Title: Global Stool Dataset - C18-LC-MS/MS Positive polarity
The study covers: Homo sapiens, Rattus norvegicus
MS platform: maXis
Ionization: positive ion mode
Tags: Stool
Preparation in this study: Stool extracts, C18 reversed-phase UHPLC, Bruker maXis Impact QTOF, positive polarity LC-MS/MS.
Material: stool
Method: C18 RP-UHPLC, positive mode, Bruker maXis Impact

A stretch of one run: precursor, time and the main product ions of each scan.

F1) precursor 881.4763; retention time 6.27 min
881.4777 100
879.4680 46
758.4086 7
757.3967 8
635.3309 7
634.3318 30
633.3284 49
632.3145 23
631.3121 50
508.2403 7
374.2747 9
373.2724 16
355.2625 11
343.1593 6

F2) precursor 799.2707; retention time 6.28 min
799.2703 100
677.1992 12
676.1971 49
675.1923 83
594.3282 8
591.3122 8
391.1155 8
359.0972 12
343.1672 10
330.0949 9
329.0902 8
303.1139 9
291.1624 8
167.0907 9

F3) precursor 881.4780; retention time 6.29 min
881.4783 100
879.4654 54
758.4150 7
757.3936 7
634.3317 17
633.3256 56
632.3152 21
631.3129 47
630.2933 8
629.3113 6
373.2727 7
355.2612 6
343.1592 7
303.1683 7

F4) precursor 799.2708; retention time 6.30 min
799.2715 100
795.4561 12
677.2044 15
676.1974 34
675.1956 75
591.3198 19
552.2527 14
468.2084 14
343.1667 17
330.0928 24
274.1082 13
208.0978 17
155.0709 15
124.0765 13

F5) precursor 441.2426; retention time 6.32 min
434.2075 28
391.2241 18
390.2176 25
376.2026 22
375.1854 17
345.1811 30
343.1638 100
289.1512 18
166.0846 34
138.0944 23
126.0904 30
125.0819 57
124.0748 94
110.0590 53

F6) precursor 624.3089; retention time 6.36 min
622.0276 100
558.0192 5
540.0048 17
477.9880 7
468.2120 7
301.1531 6
299.1384 4

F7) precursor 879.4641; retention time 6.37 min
879.4651 100
755.3907 8
754.3853 5
634.3328 5
633.3240 22
632.3152 37
631.3113 89
591.3118 5
508.2422 5
507.2339 8
466.2383 4
355.2627 7
343.1654 6
155.0704 4

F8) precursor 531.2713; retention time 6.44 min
529.3470 7
303.1720 18
229.1063 17
227.0935 8
181.1044 18
180.1012 100
177.0499 4
124.0763 5
121.0885 4

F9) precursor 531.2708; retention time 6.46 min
529.3435 12
414.3014 5
406.1801 6
343.1595 10
305.1749 5
303.1709 12
301.1593 5
229.1066 12
227.0936 11
181.1069 8
180.1006 100
135.1131 6
126.0574 5
109.0984 5

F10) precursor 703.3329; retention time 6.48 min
703.3344 47
593.3301 22
592.3221 22
591.3147 55
579.2537 31
578.2495 100
467.2404 24
466.2289 17
458.2050 29
455.1805 56
454.1721 46
453.1644 44
344.1691 31
343.1640 96

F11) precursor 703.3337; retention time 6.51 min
703.3328 17
593.3314 30
592.3163 23
591.3171 62
579.2518 16
578.2476 46
468.2422 14
466.2344 20
458.2060 19
455.1785 18
454.1725 18
344.1717 41
343.1650 100
290.0999 31

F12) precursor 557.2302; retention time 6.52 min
557.2320 97
413.1824 20
343.1651 29
301.1508 32
285.1203 20
259.0997 21
246.1437 21
219.1362 20
203.1775 20
166.0853 44
164.0818 19
162.1115 100
125.0854 31
110.0722 23

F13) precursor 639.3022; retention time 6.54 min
516.2317 23
432.1807 24
431.1825 59
430.1719 21
429.1639 45
413.1693 25
302.1590 33
301.1523 61
225.0929 21
224.0914 100
217.1181 23
180.1025 27
166.0844 20
124.0763 22

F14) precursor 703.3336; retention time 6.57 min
703.3333 30
593.3301 13
580.2596 10
579.2539 40
578.2496 100
456.1827 15
455.1781 48
454.1717 37
453.1657 54
381.1449 14
344.1725 11
343.1624 16
292.1191 7
290.1008 14

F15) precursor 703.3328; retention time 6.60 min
703.3334 36
593.3351 10
580.2589 20
579.2521 33
578.2496 100
456.1834 21
455.1795 51
454.1689 42
453.1645 46
381.1436 14
344.1721 13
343.1656 16
292.1135 10
290.1012 12

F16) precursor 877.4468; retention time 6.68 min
877.4475 100
755.3860 22
754.3775 18
753.3758 13
632.3163 19
631.3095 50
630.2994 30
629.2970 74
591.3170 10
373.2733 15
356.2663 9
355.2632 23
353.2477 10
155.0699 9

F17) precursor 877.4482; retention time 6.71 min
877.4476 100
755.3835 12
754.3762 10
753.3674 8
752.3633 6
632.3128 9
631.3086 17
630.3013 33
629.2938 87
591.3204 6
586.2739 7
557.2773 6
355.2607 9
343.1635 8

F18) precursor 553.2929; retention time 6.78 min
553.2959 100
547.2205 31
529.2089 41
511.2018 31
495.1874 28
493.1974 29
431.2452 48
413.2371 52
395.2265 49
392.2971 34
331.1897 64
166.0851 31
164.0360 35
145.0996 29

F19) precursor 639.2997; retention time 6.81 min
503.2706 6
432.1808 13
431.1771 19
371.1566 6
343.1646 6
303.1668 13
302.1573 12
301.1529 100
289.1524 9
289.0979 7
222.1138 14
181.1045 10
180.1023 24
124.0748 7

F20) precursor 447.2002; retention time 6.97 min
356.1190 20
355.1169 100
337.1060 9
299.0540 11

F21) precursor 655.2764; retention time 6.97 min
655.2746 100
597.2709 9
413.2418 9
368.1339 10
366.9792 8
360.1948 9
341.1276 9
325.1501 13
301.1548 21
238.1031 15
215.1398 11
183.1146 8
180.1000 10
155.0683 9

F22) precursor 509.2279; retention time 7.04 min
509.2261 100
491.2173 11
437.1997 6
436.1971 10
300.1420 8
299.1391 45
289.1538 22
287.1382 6
276.1404 6
275.1387 23
273.1224 11
271.1440 6
243.1480 10
229.1342 6

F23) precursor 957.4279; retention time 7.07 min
957.4262 35
814.3359 18
707.2608 18
692.2654 50
691.2651 100
656.2961 17
631.3046 15
560.2221 13
559.2060 30
532.2105 12
531.2098 16
409.1374 24
383.1612 14
177.0532 31

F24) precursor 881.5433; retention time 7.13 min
391.2852 5
374.2755 18
373.2725 72
358.2811 8
357.2777 31
356.2654 31
355.2622 100
337.2515 6

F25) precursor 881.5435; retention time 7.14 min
391.2812 6
375.2840 5
374.2758 18
373.2726 69
358.2812 9
357.2773 36
356.2663 28
355.2628 100
339.2664 5
337.2502 9
245.1522 5

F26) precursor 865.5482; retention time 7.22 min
358.2809 26
357.2779 100
339.2665 13

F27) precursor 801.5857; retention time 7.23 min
374.2750 12
373.2716 34
357.2698 5
356.2651 28
355.2625 100
337.2527 9

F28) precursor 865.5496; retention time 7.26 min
359.2825 5
358.2802 37
357.2776 100
355.2610 5
340.2684 4
339.2679 14
189.1615 4

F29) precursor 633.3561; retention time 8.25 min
633.3582 100
504.3116 19
456.3067 18
412.2336 15
411.2515 18
274.1136 21
216.1890 16
183.0673 16
157.1021 16
147.1160 15
144.1021 20
130.0879 27
115.0554 15
91.0533 20

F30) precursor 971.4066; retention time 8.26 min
971.4051 45
846.3245 80
829.3121 37
828.3089 77
671.2731 26
670.2742 28
571.2247 27
570.2230 62
546.1857 57
479.2068 31
191.0884 30
177.0542 90
155.0707 100
141.0544 27

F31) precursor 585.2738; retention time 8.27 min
583.3367 18
565.3306 27
548.3234 20
547.3582 19
547.3120 28
546.3618 18
345.1429 38
311.1364 18
299.1393 21
254.1381 25
253.1325 54
238.1058 26
175.1512 22
155.0689 100

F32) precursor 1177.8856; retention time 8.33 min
786.5967 6
785.5933 13
376.2921 6
375.2893 21
358.2825 31
357.2807 100
339.2682 7

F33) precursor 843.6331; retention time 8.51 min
417.3245 7
416.3248 16
415.3179 74
413.2591 5
399.3158 9
398.3134 34
397.3086 100
395.2980 6
393.2556 8
379.2966 5
358.2849 6
357.2771 7
180.1031 5
155.0698 10

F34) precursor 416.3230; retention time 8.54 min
398.3144 7
397.3098 20
343.1091 5
342.1051 23
341.1014 100
286.0422 21
285.0388 95
257.0433 8
255.2092 6
227.1793 5
213.1628 8
161.1331 5
159.1161 6
145.1004 5

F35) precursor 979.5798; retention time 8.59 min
854.4937 6
691.4232 19
690.4174 54
689.4148 100
591.3154 13
566.3467 10
565.3342 25
564.3334 74
205.1057 7
173.0807 15
159.0639 9
156.0708 10
155.0690 48
141.0574 7

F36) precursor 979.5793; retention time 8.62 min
977.3975 16
854.4932 19
691.4312 23
690.4177 70
689.4152 100
591.3156 24
566.3366 18
565.3354 29
564.3319 77
533.2525 27
205.1055 28
174.0815 18
173.0803 29
155.0691 82

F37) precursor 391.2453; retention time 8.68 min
391.2446 100
374.2769 14
333.1763 22
327.2763 22
279.0545 15
187.0629 15
175.1466 15
173.0753 20
171.1197 20
167.0693 15
157.1047 15
148.1206 15
145.1002 38
123.1227 16

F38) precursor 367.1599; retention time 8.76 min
313.0447 7
285.1122 24
254.0902 10
253.0857 21
225.0917 17
219.0694 14
178.0602 9
177.0541 100
162.0636 9
161.0609 17
151.0747 11
146.0355 11
145.0278 67
137.0591 13

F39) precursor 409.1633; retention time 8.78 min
409.1642 17
356.1126 20
355.1123 32
353.0989 54
335.0870 15
323.0570 17
315.1627 14
299.0544 18
176.1457 23
173.0824 20
168.1114 15
155.0715 100
151.0769 15
95.0503 17

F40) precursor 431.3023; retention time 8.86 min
357.1224 6
356.1209 26
355.1174 100
337.1064 14
322.0826 5
300.0583 5
299.0549 16
284.0313 4

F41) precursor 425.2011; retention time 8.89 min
355.1181 100
337.1075 16
322.0831 4
299.0534 17
284.0328 7
272.0677 4

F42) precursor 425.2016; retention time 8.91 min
355.1173 100
340.0934 6
337.1075 21
322.0825 6
299.0554 33
297.0380 7
284.0297 7
272.0680 5
271.0615 10
155.0689 10
138.1274 4

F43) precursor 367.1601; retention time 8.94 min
285.1106 31
253.0844 19
225.0878 15
219.0664 14
193.0615 15
177.0556 100
175.0774 16
164.9386 13
161.0634 42
155.0659 19
149.0604 36
145.0277 68
137.0968 15
117.0327 31

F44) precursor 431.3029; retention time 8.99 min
356.1208 31
355.1165 100
349.1882 20
331.1777 31
299.0543 18
294.6983 13
294.1950 34
275.1523 21
257.1415 13
239.1316 14
223.0477 36
203.1108 33
131.0011 28
112.0286 24

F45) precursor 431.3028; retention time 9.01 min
356.1202 37
355.1170 100
349.1878 38
331.1772 60
299.0531 25
294.1953 57
275.1523 40
257.1409 22
239.1309 31
223.0472 52
203.1108 54
149.0118 25
131.0018 49
112.0271 33

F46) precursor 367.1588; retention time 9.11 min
325.2079 11
291.1259 14
285.1102 26
200.9536 15
182.9494 21
178.0561 13
177.0530 100
161.0580 27
155.0699 27
151.0377 25
149.0581 14
145.0278 60
141.9660 13
117.0342 13

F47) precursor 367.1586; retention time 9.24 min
322.2828 12
308.1950 13
285.1102 28
255.9642 11
253.0845 28
225.0899 13
207.0566 11
193.0587 12
177.0531 100
161.0542 23
159.0691 12
149.0566 25
145.0279 47
136.0504 11

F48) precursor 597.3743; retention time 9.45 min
597.3771 100
595.3394 7
550.2026 6
539.3665 8
538.3616 28
537.3560 59
478.3279 7
477.3361 12
458.2313 6
434.4477 6
425.3519 6
359.2541 6
155.0686 13
141.0724 8

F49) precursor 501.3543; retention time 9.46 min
501.3538 100
499.3725 27
469.3759 6
445.4457 4
409.2000 4
313.2120 4
311.7398 4
310.1135 4
216.0690 4
212.1541 4
183.1173 7
161.1187 4
151.0818 5
104.0426 5

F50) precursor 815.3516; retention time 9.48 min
815.3514 97
725.3035 12
724.3038 17
723.3000 14
705.2864 17
691.2977 8
535.2612 20
534.2571 43
533.2546 100
523.2141 6
235.1216 6
173.0797 7
155.0695 15
99.0434 7

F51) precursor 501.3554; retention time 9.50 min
501.3540 100
499.3769 27
481.3567 7
481.2956 5
423.1694 5
407.1399 5
345.2408 5
317.2091 7
306.0733 5
241.1961 5
240.1499 6
186.1342 5
161.1364 5
109.0657 5

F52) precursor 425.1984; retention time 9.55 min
410.1699 12
409.1634 33
371.1163 11
370.1367 28
369.1322 79
355.1150 10
354.1050 22
353.1014 100
351.1216 11
335.0880 12
325.1074 11
323.0579 23
313.0679 39
299.0544 13

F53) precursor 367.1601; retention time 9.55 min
365.2665 24
285.1080 38
267.1069 19
254.0930 20
253.0824 39
219.0587 17
177.0530 100
161.1340 19
161.0593 18
151.0760 24
149.0615 22
145.0275 84
117.0329 37
109.1040 16

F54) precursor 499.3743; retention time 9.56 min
499.3765 100
497.3596 20
497.3439 21
497.1539 8
435.2561 8
415.3188 13
409.1839 8
409.1280 9
354.0996 12
351.0951 8
347.2534 11
327.1578 8
216.1686 8
129.1081 8

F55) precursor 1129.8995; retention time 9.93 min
360.2961 29
359.2937 100
342.2855 4
341.2821 15
323.2719 4
195.1370 6
163.1472 4

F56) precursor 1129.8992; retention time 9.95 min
361.2999 4
360.2977 33
359.2941 100
342.2871 6
341.2817 18
323.2706 7
249.1807 4
195.1352 6
169.1222 4
163.1474 5
155.0714 6
149.1312 9

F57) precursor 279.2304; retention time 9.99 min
150.0264 15
149.0229 100
121.0272 11

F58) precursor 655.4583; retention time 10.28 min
655.4575 10
373.2018 7
357.1972 6
356.1951 27
355.1923 100
353.1941 8
339.1828 6
338.1841 15
337.1815 83
336.1797 6
335.1690 10
283.2601 8
261.2209 9

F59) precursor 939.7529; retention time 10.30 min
641.4922 10
640.4901 39
639.4868 100
375.2407 18
358.2323 8
357.2309 41
340.2255 4
339.2198 18

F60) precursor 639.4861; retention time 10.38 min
639.4852 15
581.3788 16
580.3683 14
579.3667 49
520.3423 12
519.3400 32
375.2419 33
358.2301 17
357.2304 100
340.2216 19
339.2174 89
337.1802 18
323.2547 11
321.2145 18

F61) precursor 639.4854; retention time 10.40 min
580.3635 27
579.3658 60
520.3463 24
519.3427 45
375.2424 49
358.2320 46
357.2293 100
355.2119 52
343.2151 45
340.2240 60
339.2174 87
337.2042 48
321.2077 31
172.1144 24

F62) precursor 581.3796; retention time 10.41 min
581.3813 40
538.3684 6
538.2897 34
537.3597 6
537.2842 100
536.2673 6
523.2579 6
522.3607 7
521.3590 19
508.2317 5
437.2634 6
353.1677 7
333.1445 6
227.0992 5

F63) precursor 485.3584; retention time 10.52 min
485.3558 74
465.2250 19
453.3018 20
410.1702 27
409.1650 100
354.1057 19
353.1000 76
335.0914 16
321.2857 16
297.0391 46
295.0617 19
253.0331 17
162.0941 18
131.0508 14

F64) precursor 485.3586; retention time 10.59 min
485.3612 100
483.3835 15
465.2243 19
410.1643 31
409.1638 50
353.0975 25
343.2125 16
321.2748 19
297.0434 27
187.0724 16
151.0941 15
149.0535 14
138.0526 15
135.1163 15

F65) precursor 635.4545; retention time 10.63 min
635.4581 20
374.2257 8
373.2243 48
357.2136 5
356.2161 20
355.2135 100
349.2686 5
338.2077 16
337.2021 49
335.2605 8
335.1216 11
322.2397 6
321.2371 12
262.0902 5

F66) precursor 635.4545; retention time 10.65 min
635.4513 30
633.4214 11
375.2333 11
374.2298 28
373.2271 62
371.1860 11
357.2139 12
356.2191 37
355.2144 100
341.1952 10
338.2045 10
337.2742 11
337.2046 46
321.2371 46

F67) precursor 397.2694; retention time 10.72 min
397.2740 6
357.2742 5
355.2151 4
341.1011 15
286.0417 21
285.0933 4
285.0384 100
155.0693 6

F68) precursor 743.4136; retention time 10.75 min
743.4099 100
703.4637 7
685.3932 7
684.3867 10
683.3945 25
535.3448 11
439.3061 9
350.1334 7
319.7150 7
231.1688 7
217.1135 7
196.0363 8
179.0118 7
147.0461 7

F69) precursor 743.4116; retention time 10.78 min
743.4094 100
506.1203 18
467.3352 17
457.3384 22
446.0967 17
443.2548 21
384.2371 17
345.9432 18
343.2238 32
321.2370 20
198.1460 18
189.1294 17
106.0678 18
99.0475 20

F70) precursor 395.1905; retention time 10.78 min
376.3466 8
347.1877 13
341.1021 16
339.0877 7
337.2009 8
286.0392 14
285.0394 100
272.1186 10
268.9212 7
257.0484 14
235.1310 7
189.9285 7
155.0747 25
95.0465 7

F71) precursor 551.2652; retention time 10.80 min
551.2647 100
536.2496 6
525.2765 6
524.2725 16
523.2675 41
508.2606 7
496.2718 9
495.2833 11
494.2415 6
452.2549 7
451.2424 9
450.2487 7
181.1566 4
151.0186 5

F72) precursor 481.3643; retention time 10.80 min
481.3637 100
465.8757 12
403.8983 11
353.1246 15
353.0985 17
344.2190 16
337.2240 11
251.9510 11
185.1595 11
174.1572 11
165.0896 17
149.0052 13
123.1171 12
117.0684 11

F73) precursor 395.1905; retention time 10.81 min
371.1917 8
342.1091 10
341.1024 11
339.0807 10
321.0775 7
286.0381 10
285.0389 100
271.1425 7
257.0805 7
204.1821 7
173.0886 7
167.0438 8
166.0920 8
155.0692 13

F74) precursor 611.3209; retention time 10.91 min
611.3194 100
609.3306 10
596.2890 13
584.3328 14
583.3246 36
582.2798 8
549.2485 8
537.0456 7
519.2775 7
437.2737 9
399.7184 9
388.8798 9
189.1240 8
124.0828 8

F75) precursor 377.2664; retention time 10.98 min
377.2672 100
357.2212 9
341.1999 10
339.2190 12
337.2039 9
320.2130 9
281.2303 9
201.1908 9
187.1555 10
177.0043 9
155.0486 9
138.0550 9
130.9991 17
109.1033 9

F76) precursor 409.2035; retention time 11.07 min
356.1215 21
355.1165 100
337.1085 15
322.0862 22
318.1850 12
299.0596 29
297.0741 12
297.0369 21
284.0294 24
271.0573 13
197.0199 12
155.0188 11
151.0733 16
125.0322 14

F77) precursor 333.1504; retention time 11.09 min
333.1507 100
331.1400 45
279.0823 55
275.0692 53
254.0786 43
237.0541 62
189.0074 61
185.0092 45
184.9839 48
179.0085 46
174.9893 50
170.9928 76
167.0015 51
148.9890 49

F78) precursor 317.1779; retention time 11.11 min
317.1775 100
315.0857 20
279.1287 13
256.0691 16
255.0617 13
242.0729 15
241.1213 12
227.0941 14
187.1499 15
179.0751 13
151.1161 14
147.1204 17
135.0793 12
120.0812 12

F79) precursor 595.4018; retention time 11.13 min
344.1721 4
337.1946 4
336.1920 13
335.1884 67
318.1816 20
317.1783 100

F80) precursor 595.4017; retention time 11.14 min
336.1904 14
335.1887 57
319.1810 5
318.1800 20
317.1777 100

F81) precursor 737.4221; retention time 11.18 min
737.4201 100
735.5432 2
735.4459 2
678.4142 2
677.4002 7
643.2632 2
637.3792 2
635.3913 3
371.2568 2
349.2796 2
333.1477 4
323.1925 3
281.1895 2
183.1158 2

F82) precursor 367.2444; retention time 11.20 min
367.2436 24
333.1528 15
329.1241 13
301.1485 17
299.1267 16
285.1105 17
281.1169 16
253.0872 27
193.0658 14
183.0151 15
177.0519 100
174.9856 17
161.0609 19
145.0285 45

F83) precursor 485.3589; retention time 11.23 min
485.3598 100
483.3661 11
482.3708 9
323.2040 5
321.2734 6
317.1808 6
297.0351 6
250.0558 5
217.2424 5
207.1779 5
177.0201 5
166.0867 6
162.0917 6
140.0694 16

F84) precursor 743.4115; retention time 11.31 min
743.4117 100
685.4011 23
683.3990 17
681.3716 12
623.3923 15
595.3853 16
535.3372 36
507.3556 12
505.2535 13
360.1427 12
349.0337 12
271.0607 13
159.1169 14
111.1176 13

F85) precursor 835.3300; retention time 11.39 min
835.3378 18
779.3027 15
777.2754 17
763.2804 21
746.2742 21
745.2586 33
707.2088 30
425.1588 100
407.1487 20
383.1738 16
379.1031 15
369.0899 20
367.1205 26
355.1125 15

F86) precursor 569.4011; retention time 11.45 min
569.3994 100
524.3697 14
368.2372 10
337.2693 10
319.2141 10
301.1346 11
287.1077 10
243.0699 10
241.0998 11
170.9948 10
163.0980 13
140.0661 10
136.0723 11
135.1163 11

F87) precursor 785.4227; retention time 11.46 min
785.4219 100
763.6514 5
744.4078 4
726.4182 5
725.3633 5
683.3889 5
519.2396 4
487.3057 5
352.2232 4
327.9528 4
229.1557 4
222.1509 4
132.0516 4
102.9688 5

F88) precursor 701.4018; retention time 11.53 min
701.4041 100
642.3784 8
641.3787 19
581.3597 5
519.3432 6
373.2321 9
371.2530 5
343.2000 5
339.2142 5
328.2317 5
327.2274 6
277.2281 5
211.1422 6
105.0345 6

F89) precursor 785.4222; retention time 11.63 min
785.4233 100
725.4144 5
683.3959 4
637.3672 4
431.4988 4
405.3134 4
373.2289 4
362.2655 3
336.3792 4
225.1622 3
197.1233 5
144.0796 4
131.0553 3
118.0965 3

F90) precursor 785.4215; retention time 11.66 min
785.4204 100
685.4142 13
519.0814 12
492.3042 11
474.9463 12
455.2750 13
411.1974 11
380.2888 11
379.2761 12
374.2735 13
373.2397 27
173.0755 12
131.0531 13
93.0674 11

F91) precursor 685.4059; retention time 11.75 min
685.4083 100
683.3945 22
682.4250 33
681.4265 17
538.3609 35
537.3516 49
411.8870 13
380.2855 16
379.2776 23
329.1781 12
328.2324 26
327.2299 14
195.0025 13
145.1027 18
